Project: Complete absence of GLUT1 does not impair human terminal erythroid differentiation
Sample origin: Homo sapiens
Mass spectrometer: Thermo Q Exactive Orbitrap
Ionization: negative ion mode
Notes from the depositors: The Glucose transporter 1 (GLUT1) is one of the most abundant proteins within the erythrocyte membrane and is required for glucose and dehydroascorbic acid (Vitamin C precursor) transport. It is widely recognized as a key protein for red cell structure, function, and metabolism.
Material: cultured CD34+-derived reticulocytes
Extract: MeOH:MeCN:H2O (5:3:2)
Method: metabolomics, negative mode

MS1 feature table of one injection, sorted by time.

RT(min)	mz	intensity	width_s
0.62	441.054	5.7e4	1
0.62	513.027	5.5e4	1
0.62	446.999	5.2e4	1
0.62	543.018	5.2e4	1
0.62	438.911	4.7e4	1
0.62	393.027	4.6e4	1
0.62	529.002	4.1e4	1
0.62	461.053	4.1e4	1
0.62	136.006	4.0e4	1
0.62	414.043	4.0e4	1
0.62	422.898	3.8e4	2
0.62	408.883	3.2e4	1
0.62	298.950	3.0e4	2
0.62	567.062	2.9e4	2
0.62	246.912	2.6e4	2
0.62	251.070	2.6e4	1
0.62	139.000	2.5e4	1
0.63	73.028	5.2e4	5
0.63	446.943	5.1e4	4
0.63	512.972	4.6e4	4
0.63	238.993	4.5e4	7
0.63	115.075	4.3e4	2
0.63	115.039	3.5e4	2
0.63	320.034	3.1e4	2
0.63	432.966	3.1e4	3
0.64	540.053	5.3e4	2
0.64	662.101	5.0e4	2
0.64	258.056	4.6e4	2
0.64	528.946	4.0e4	4
0.64	432.927	3.4e4	5
0.64	220.082	5.0e4	2
0.64	222.098	2.6e4	1
0.64	100.039	2.3e4	2
0.66	180.066	7.0e4	1
0.66	195.087	3.0e4	2
0.66	596.933	2.5e4	4
0.66	352.921	2.1e4	4
0.66	626.923	1.2e4	4
0.66	448.901	1.0e4	5
0.66	558.873	9.4e3	3
